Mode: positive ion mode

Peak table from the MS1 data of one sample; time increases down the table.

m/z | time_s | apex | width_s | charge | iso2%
158.963 | 845 | 4.1e1 | 5 | - | -
678.239 | 845 | 3.7e1 | 6 | - | -
410.351 | 846 | 7.6e1 | 17 | - | -
476.410 | 846 | 4.1e1 | 5 | - | -
540.423 | 846 | 3.7e1 | 4 | - | -
614.467 | 846 | 1.4e2 | 22 | - | -
158.968 | 846 | 4.1e1 | 6 | - | -
412.378 | 847 | 3.5e1 | 10 | - | -
662.202 | 847 | 3.2e1 | 2 | - | -
464.415 | 847 | 4.6e1 | 12 | - | -
335.275 | 847 | 4.0e1 | 6 | - | -
396.331 | 847 | 3.7e1 | 9 | - | -
570.443 | 848 | 1.4e2 | 26 | - | -
182.963 | 848 | 1.0e2 | 43 | - | -
440.359 | 848 | 7.5e1 | 4 | - | -
394.341 | 848 | 4.2e1 | 8 | - | -
498.383 | 848 | 4.0e1 | 5 | - | -
450.390 | 848 | 5.5e1 | 6 | - | -
488.415 | 848 | 3.4e1 | 4 | - | -
377.314 | 848 | 3.4e1 | 11 | - | -
614.466 | 849 | 1.4e2 | 41 | 1 | 26
335.269 | 849 | 4.4e1 | 14 | - | -
571.446 | 849 | 5.4e1 | 24 | - | -
158.965 | 849 | 3.9e1 | 4 | - | -
379.301 | 849 | 3.9e1 | 17 | - | -
427.381 | 849 | 3.8e1 | 7 | - | -
453.403 | 849 | 3.7e1 | 12 | - | -
526.417 | 850 | 1.3e2 | 35 | - | -
356.382 | 850 | 3.9e1 | 3 | - | -
490.425 | 850 | 4.2e1 | 16 | - | -
451.389 | 850 | 3.8e1 | 5 | - | -
496.418 | 851 | 6.9e1 | 9 | - | -
540.432 | 851 | 5.1e1 | 18 | - | -
356.380 | 851 | 4.7e1 | 7 | - | -
452.399 | 852 | 1.1e2 | 12 | - | -
410.346 | 852 | 7.5e1 | 5 | - | -
790.553 | 852 | 5.2e1 | 8 | - | -
527.423 | 852 | 4.5e1 | 14 | - | -
422.365 | 852 | 3.5e1 | 3 | - | -
548.490 | 852 | 3.5e1 | 4 | - | -
528.406 | 852 | 7.4e1 | 12 | 1 | -
141.985 | 852 | 6.4e1 | 3 | - | -
465.397 | 852 | 5.2e1 | 6 | - | -
661.209 | 853 | 9.5e1 | 14 | - | -
466.415 | 853 | 5.2e1 | 9 | - | -
659.501 | 853 | 5.0e1 | 17 | - | -
149.025 | 853 | 3.8e1 | 5 | - | -
463.392 | 853 | 3.2e1 | 21 | - | -
408.355 | 853 | 6.5e1 | 60 | - | -
450.398 | 853 | 5.5e1 | 5 | - | -
186.978 | 854 | 7.3e1 | 20 | - | -
662.204 | 854 | 3.8e1 | 5 | - | -
165.989 | 854 | 3.5e1 | 34 | - | -
158.962 | 854 | 3.5e1 | 10 | - | -
552.529 | 854 | 3.2e1 | 7 | - | -
482.397 | 854 | 1.0e2 | 6 | - | -
484.376 | 854 | 7.3e1 | 14 | - | -
424.368 | 854 | 7.0e1 | 11 | - | -
356.386 | 854 | 4.5e1 | 4 | - | -
747.537 | 854 | 3.8e1 | 5 | - | -
394.335 | 854 | 3.8e1 | 10 | - | -
703.522 | 855 | 4.4e1 | 8 | - | -
143.963 | 855 | 7.7e1 | 6 | - | -
659.488 | 855 | 4.9e1 | 4 | - | -
703.509 | 855 | 4.2e1 | 8 | 1 | -
142.990 | 855 | 3.7e1 | 31 | - | -
412.378 | 855 | 3.5e1 | 11 | - | -
564.531 | 855 | 3.4e1 | 9 | - | -
518.457 | 855 | 3.3e1 | 4 | - | -
467.349 | 855 | 3.2e1 | 5 | - | -
492.439 | 856 | 4.6e1 | 3 | 1 | -
462.398 | 856 | 4.8e1 | 7 | - | -
335.274 | 856 | 4.0e1 | 5 | - | -
443.327 | 856 | 3.9e1 | 10 | - | -
411.348 | 856 | 3.3e1 | 2 | - | -
572.435 | 857 | 5.3e1 | 6 | - | -
421.342 | 857 | 4.2e1 | 22 | - | -
464.417 | 857 | 6.7e1 | 2 | - | -
512.406 | 857 | 5.1e1 | 7 | - | -
422.362 | 857 | 4.9e1 | 5 | - | -
746.546 | 858 | 5.5e1 | 12 | 1 | -
436.385 | 858 | 5.1e1 | 4 | - | -
422.368 | 858 | 4.4e1 | 5 | - | -
487.350 | 858 | 3.9e1 | 7 | - | -
424.373 | 858 | 7.5e1 | 3 | - | -
186.980 | 858 | 7.1e1 | 7 | - | -
144.983 | 858 | 4.2e1 | 30 | - | -
110.018 | 858 | 3.7e1 | 9 | - | -
476.412 | 859 | 5.6e1 | 13 | - | -
451.397 | 859 | 3.5e1 | 11 | - | -
504.439 | 859 | 3.3e1 | 3 | - | -
482.391 | 859 | 8.7e1 | 6 | - | -
556.429 | 859 | 4.8e1 | 12 | - | -
100.013 | 859 | 3.5e1 | 7 | - | -
571.451 | 860 | 4.7e1 | 4 | - | -
536.498 | 860 | 4.6e1 | 6 | - | -
443.318 | 860 | 4.4e1 | 9 | - | -
468.361 | 860 | 3.5e1 | 3 | - | -
490.430 | 861 | 5.1e1 | 7 | - | -
428.405 | 861 | 3.9e1 | 4 | 1 | -
